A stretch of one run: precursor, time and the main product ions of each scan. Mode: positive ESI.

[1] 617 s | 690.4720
```text
[80.950, 6]
[87.047, 6]
[157.125, 7]
[175.133, 5]
[177.115, 6]
[255.213, 8]
[676.576, 6]
[686.951, 7]
[687.480, 6]
[688.455, 7]
[690.473, 100]
```

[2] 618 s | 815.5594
```text
[99.083, 3]
[117.092, 4]
[184.074, 16]
[186.124, 3]
[264.270, 3]
[337.103, 3]
[389.254, 3]
[447.293, 4]
[505.336, 3]
[563.379, 4]
[621.419, 5]
[679.463, 3]
[795.543, 4]
[815.560, 100]
```

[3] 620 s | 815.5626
```text
[117.088, 3]
[175.135, 3]
[184.074, 13]
[186.127, 2]
[233.174, 2]
[264.269, 4]
[389.256, 4]
[447.293, 4]
[505.341, 5]
[563.375, 4]
[621.419, 3]
[679.462, 2]
[737.510, 3]
[815.561, 100]
```

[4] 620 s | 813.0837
```text
[115.079, 21]
[117.093, 38]
[175.135, 24]
[184.073, 100]
[186.126, 34]
[264.274, 27]
[389.252, 29]
[447.290, 33]
[505.334, 28]
[563.378, 29]
[621.422, 30]
[679.459, 24]
[737.506, 31]
[795.551, 23]
```

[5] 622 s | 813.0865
```text
[108.087, 15]
[117.093, 21]
[157.122, 15]
[175.134, 22]
[184.076, 100]
[186.125, 35]
[264.272, 19]
[387.236, 15]
[389.254, 16]
[447.296, 38]
[505.329, 28]
[563.374, 31]
[621.420, 38]
[679.458, 25]
```

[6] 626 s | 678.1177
```text
[144.078, 10]
[161.136, 11]
[177.115, 7]
[255.208, 17]
[537.493, 11]
[675.445, 7]
[676.562, 21]
[678.117, 100]
```

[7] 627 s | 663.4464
```text
[87.044, 7]
[175.136, 6]
[264.273, 7]
[490.311, 6]
[660.536, 12]
[661.532, 6]
[663.442, 100]
```

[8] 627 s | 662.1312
```text
[233.182, 14]
[264.268, 15]
[409.269, 13]
[447.294, 17]
[467.307, 18]
[551.328, 13]
[658.770, 14]
[659.520, 100]
[660.529, 44]
```

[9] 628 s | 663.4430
```text
[175.131, 9]
[264.275, 8]
[447.289, 9]
[563.377, 6]
[660.528, 7]
[661.447, 9]
[663.441, 100]
```

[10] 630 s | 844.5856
```text
[99.082, 4]
[117.092, 5]
[157.104, 4]
[175.135, 4]
[186.128, 4]
[389.255, 2]
[447.296, 5]
[505.332, 4]
[563.379, 6]
[621.421, 7]
[679.465, 4]
[737.509, 5]
[795.543, 3]
[844.583, 100]
```

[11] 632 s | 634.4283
```text
[195.151, 5]
[252.271, 6]
[264.265, 5]
[347.211, 6]
[355.290, 8]
[438.293, 5]
[505.335, 10]
[563.379, 5]
[631.403, 9]
[631.657, 7]
[631.915, 6]
[634.428, 100]
```

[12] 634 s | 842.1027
```text
[117.093, 74]
[175.134, 75]
[186.127, 66]
[244.168, 35]
[389.256, 62]
[447.297, 100]
[503.345, 30]
[505.338, 77]
[563.386, 64]
[621.417, 60]
[679.454, 52]
[680.468, 38]
[737.501, 70]
[795.534, 48]
```

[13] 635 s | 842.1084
```text
[117.093, 94]
[157.101, 47]
[186.125, 59]
[215.141, 42]
[233.178, 48]
[389.251, 99]
[447.295, 99]
[505.341, 68]
[563.380, 90]
[621.418, 77]
[679.470, 100]
[737.498, 100]
[795.535, 48]
[838.579, 38]
```

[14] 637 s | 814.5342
```text
[184.075, 8]
[264.270, 34]
[265.271, 9]
[282.278, 7]
[417.249, 3]
[475.287, 5]
[591.370, 5]
[614.629, 5]
[632.635, 9]
[633.631, 4]
[760.842, 5]
[791.533, 5]
[794.687, 9]
[814.532, 100]
```

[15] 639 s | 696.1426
```text
[136.077, 31]
[161.132, 32]
[253.195, 35]
[255.211, 60]
[454.291, 33]
[599.509, 34]
[676.561, 48]
[678.573, 66]
[680.600, 100]
[681.596, 52]
[682.596, 31]
[693.124, 32]
[693.448, 36]
[694.575, 86]
```

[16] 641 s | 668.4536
```text
[117.090, 6]
[264.268, 22]
[265.259, 9]
[282.280, 33]
[283.288, 6]
[300.293, 20]
[318.299, 12]
[355.289, 6]
[622.034, 8]
[648.631, 36]
[649.636, 16]
[665.470, 6]
[666.638, 14]
[668.450, 100]
```

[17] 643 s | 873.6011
```text
[117.091, 8]
[175.133, 7]
[447.300, 8]
[505.336, 7]
[533.254, 4]
[593.281, 8]
[594.282, 5]
[621.417, 7]
[679.465, 4]
[737.508, 5]
[869.555, 4]
[870.559, 10]
[871.569, 4]
[873.602, 100]
```

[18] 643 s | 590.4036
```text
[310.309, 7]
[447.280, 8]
[587.556, 6]
[590.400, 100]
```

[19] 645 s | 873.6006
```text
[117.093, 3]
[175.135, 4]
[186.125, 5]
[233.173, 3]
[389.253, 3]
[447.298, 4]
[505.338, 4]
[563.378, 4]
[593.277, 4]
[621.422, 5]
[679.459, 5]
[737.504, 4]
[870.552, 6]
[873.601, 100]
```

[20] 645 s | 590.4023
```text
[310.314, 8]
[389.258, 7]
[447.297, 7]
[505.326, 5]
[563.370, 5]
[587.557, 4]
[588.536, 4]
[590.401, 100]
```

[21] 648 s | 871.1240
```text
[115.076, 55]
[117.094, 83]
[186.127, 59]
[233.177, 52]
[447.298, 97]
[505.337, 75]
[563.378, 75]
[592.268, 55]
[593.277, 59]
[621.417, 58]
[737.500, 100]
[795.549, 69]
[867.601, 63]
[869.566, 95]
```

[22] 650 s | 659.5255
```text
[355.290, 6]
[377.271, 6]
[383.315, 6]
[409.333, 5]
[549.484, 10]
[571.467, 7]
[657.178, 5]
[657.365, 6]
[659.520, 100]
```

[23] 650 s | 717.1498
```text
[115.075, 6]
[117.091, 14]
[128.071, 5]
[175.135, 10]
[177.113, 6]
[351.224, 9]
[425.260, 8]
[447.300, 7]
[659.524, 6]
[696.582, 7]
[697.586, 6]
[715.551, 8]
[717.146, 100]
```

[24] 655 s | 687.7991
```text
[117.094, 7]
[177.126, 5]
[439.285, 5]
[447.297, 8]
[505.330, 5]
[526.352, 7]
[679.466, 5]
[685.438, 10]
[685.540, 14]
[687.796, 100]
```

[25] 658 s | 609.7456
```text
[224.240, 11]
[236.239, 71]
[237.245, 9]
[250.256, 14]
[254.250, 13]
[264.272, 4]
[354.370, 4]
[389.253, 5]
[447.298, 4]
[467.303, 5]
[505.332, 4]
[590.594, 6]
[591.599, 4]
[609.747, 100]
```

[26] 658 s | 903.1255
```text
[117.094, 2]
[175.135, 3]
[215.149, 2]
[233.173, 2]
[389.251, 3]
[447.294, 4]
[505.337, 4]
[563.380, 3]
[621.418, 4]
[679.465, 3]
[737.515, 3]
[795.542, 3]
[901.603, 2]
[903.127, 100]
```

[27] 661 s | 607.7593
```text
[117.093, 15]
[236.239, 100]
[237.242, 19]
[254.250, 14]
[331.208, 16]
[389.255, 21]
[438.292, 15]
[438.793, 12]
[447.299, 14]
[563.376, 15]
[604.744, 21]
[605.067, 15]
[605.415, 22]
[605.659, 17]
```

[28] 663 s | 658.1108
```text
[389.262, 6]
[549.488, 5]
[621.420, 5]
[651.423, 4]
[654.577, 8]
[655.589, 6]
[658.114, 100]
```

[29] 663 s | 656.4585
```text
[355.281, 48]
[653.445, 96]
[653.763, 100]
[654.456, 62]
[654.576, 79]
```

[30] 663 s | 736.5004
```text
[128.072, 8]
[525.351, 5]
[563.384, 6]
[599.894, 6]
[736.494, 100]
```

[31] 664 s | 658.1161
```text
[355.287, 9]
[409.273, 6]
[424.778, 6]
[655.588, 9]
[658.109, 100]
```

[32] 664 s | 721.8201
```text
[133.091, 5]
[177.113, 4]
[187.038, 4]
[447.289, 5]
[505.340, 5]
[679.464, 4]
[719.513, 4]
[719.587, 4]
[721.818, 100]
```

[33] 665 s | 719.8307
```text
[87.045, 75]
[163.125, 93]
[187.035, 78]
[380.244, 75]
[389.251, 75]
[403.251, 76]
[468.296, 93]
[505.335, 80]
[679.460, 78]
[717.462, 100]
```

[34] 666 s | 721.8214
```text
[87.043, 4]
[117.092, 6]
[135.119, 5]
[403.255, 5]
[432.270, 7]
[438.289, 5]
[461.288, 6]
[467.309, 5]
[563.372, 5]
[718.818, 4]
[719.448, 5]
[719.547, 4]
[719.615, 4]
[721.816, 100]
```

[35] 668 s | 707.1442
```text
[117.096, 9]
[133.088, 4]
[184.075, 5]
[380.248, 4]
[391.232, 4]
[407.318, 5]
[438.283, 6]
[447.296, 6]
[497.325, 4]
[505.332, 4]
[607.396, 4]
[705.460, 6]
[705.565, 4]
[707.142, 100]
```

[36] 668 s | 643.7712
```text
[621.428, 5]
[640.394, 6]
[640.917, 7]
[641.415, 4]
[643.772, 100]
```

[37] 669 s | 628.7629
```text
[117.091, 4]
[157.105, 3]
[371.235, 3]
[389.245, 4]
[409.270, 4]
[438.284, 3]
[447.294, 6]
[467.311, 5]
[505.333, 8]
[563.385, 3]
[621.417, 4]
[625.392, 2]
[626.400, 3]
[628.759, 100]
```

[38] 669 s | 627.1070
```text
[117.092, 10]
[177.119, 9]
[331.210, 10]
[380.250, 11]
[389.259, 9]
[409.274, 13]
[447.291, 23]
[505.333, 10]
[542.009, 14]
[621.417, 14]
[623.040, 17]
[624.036, 100]
[624.388, 14]
[625.036, 20]
```

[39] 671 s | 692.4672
```text
[175.142, 3]
[255.219, 4]
[429.277, 4]
[438.286, 5]
[446.290, 6]
[447.293, 4]
[448.297, 5]
[467.310, 4]
[505.340, 4]
[537.472, 4]
[579.373, 3]
[621.432, 4]
[690.534, 4]
[692.468, 100]
```

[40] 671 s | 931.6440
```text
[117.093, 3]
[157.104, 3]
[186.124, 4]
[215.146, 4]
[389.255, 4]
[447.294, 5]
[505.328, 3]
[577.516, 5]
[603.541, 4]
[621.418, 4]
[679.461, 4]
[737.506, 4]
[853.607, 3]
[931.645, 100]
```

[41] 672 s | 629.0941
```text
[331.217, 2]
[351.232, 3]
[371.236, 2]
[389.254, 5]
[409.269, 2]
[438.291, 2]
[447.291, 7]
[448.296, 2]
[496.333, 2]
[505.335, 2]
[525.347, 2]
[563.376, 2]
[621.419, 4]
[629.095, 100]
```

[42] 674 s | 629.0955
```text
[117.091, 2]
[313.200, 2]
[351.223, 3]
[380.246, 3]
[389.256, 3]
[409.265, 3]
[438.289, 4]
[438.790, 3]
[447.295, 3]
[467.307, 4]
[505.329, 3]
[621.421, 5]
[622.423, 2]
[629.095, 100]
```

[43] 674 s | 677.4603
```text
[447.301, 4]
[453.796, 5]
[467.312, 7]
[482.815, 4]
[563.375, 6]
[621.417, 5]
[675.443, 7]
[677.459, 100]
```

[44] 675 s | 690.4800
```text
[371.240, 37]
[447.289, 48]
[533.852, 39]
[687.463, 100]
[687.540, 34]
[688.131, 62]
[688.454, 38]
```

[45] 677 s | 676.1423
```text
[157.124, 39]
[255.213, 100]
[389.255, 63]
[467.320, 47]
[482.319, 83]
[505.329, 38]
[672.535, 72]
[672.791, 66]
[673.467, 48]
[673.533, 58]
[674.496, 37]
```

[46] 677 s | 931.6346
```text
[87.046, 5]
[157.124, 4]
[417.252, 5]
[475.287, 5]
[533.330, 8]
[577.519, 8]
[578.523, 5]
[603.536, 9]
[649.414, 8]
[707.458, 6]
[765.500, 6]
[881.582, 5]
[929.150, 4]
[931.638, 100]
```

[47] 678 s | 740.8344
```text
[128.071, 21]
[142.086, 6]
[255.214, 7]
[707.587, 5]
[735.482, 5]
[737.477, 8]
[740.831, 100]
```

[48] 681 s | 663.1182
```text
[342.227, 4]
[380.244, 4]
[383.410, 4]
[447.294, 3]
[460.311, 4]
[525.348, 4]
[621.428, 4]
[647.644, 4]
[663.117, 100]
```

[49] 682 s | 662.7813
```text
[661.521, 4]
[662.701, 8]
[662.782, 100]
[663.118, 96]
```

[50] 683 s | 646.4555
```text
[351.228, 28]
[409.269, 100]
[438.293, 42]
[438.790, 28]
[447.299, 58]
[467.309, 35]
[505.341, 49]
[563.374, 54]
[621.416, 54]
[622.419, 45]
[644.099, 45]
```

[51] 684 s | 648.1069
```text
[313.204, 3]
[331.212, 3]
[380.250, 3]
[389.258, 3]
[409.271, 3]
[409.775, 3]
[438.285, 5]
[447.293, 5]
[467.306, 4]
[505.329, 4]
[563.383, 4]
[621.419, 4]
[645.557, 4]
[648.108, 100]
```

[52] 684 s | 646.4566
```text
[117.091, 57]
[331.214, 35]
[351.225, 41]
[380.248, 51]
[389.255, 49]
[409.261, 35]
[409.766, 38]
[438.293, 100]
[447.294, 68]
[467.312, 51]
[467.812, 41]
[505.345, 41]
[525.356, 43]
[621.415, 66]
```

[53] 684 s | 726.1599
```text
[255.215, 5]
[380.252, 5]
[409.785, 5]
[438.286, 5]
[649.544, 5]
[668.560, 6]
[674.540, 6]
[685.430, 9]
[692.563, 8]
[724.578, 5]
[726.156, 100]
```

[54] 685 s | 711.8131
```text
[117.092, 6]
[252.166, 4]
[447.295, 4]
[467.305, 4]
[563.367, 4]
[645.497, 4]
[645.544, 6]
[646.549, 9]
[695.454, 3]
[696.594, 6]
[711.817, 100]
```

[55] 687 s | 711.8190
```text
[117.091, 6]
[389.253, 6]
[417.263, 4]
[447.289, 6]
[563.376, 4]
[645.533, 16]
[646.542, 7]
[679.453, 5]
[711.816, 100]
```

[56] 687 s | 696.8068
```text
[87.044, 7]
[140.107, 8]
[255.212, 15]
[537.460, 8]
[678.584, 11]
[680.597, 21]
[681.608, 9]
[696.807, 100]
```

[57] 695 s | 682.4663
```text
[255.214, 9]
[264.273, 8]
[282.278, 11]
[300.290, 8]
[409.268, 6]
[648.635, 10]
[666.635, 23]
[667.647, 6]
[679.427, 5]
[680.467, 8]
[680.601, 61]
[682.467, 100]
```

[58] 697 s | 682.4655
```text
[237.164, 6]
[255.215, 14]
[264.269, 5]
[282.281, 16]
[283.291, 6]
[375.234, 6]
[409.269, 6]
[460.304, 5]
[518.330, 5]
[666.650, 10]
[679.467, 9]
[680.521, 6]
[680.598, 47]
[682.464, 100]
```

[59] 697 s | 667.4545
```text
[157.119, 5]
[175.131, 5]
[389.253, 7]
[409.270, 6]
[467.303, 5]
[496.334, 5]
[505.336, 6]
[648.621, 4]
[649.420, 4]
[667.453, 100]
```

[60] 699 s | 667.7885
```text
[115.075, 3]
[389.253, 3]
[409.268, 4]
[438.292, 3]
[438.787, 4]
[467.313, 5]
[496.335, 5]
[496.838, 2]
[505.340, 6]
[554.381, 3]
[563.389, 3]
[621.416, 3]
[664.458, 2]
[667.790, 100]
```

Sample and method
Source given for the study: food metagenome
MS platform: maXis
Method: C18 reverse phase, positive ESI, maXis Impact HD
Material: food
Extract: ethanol-water
Study: GFOP - Food - Plate1-26;28
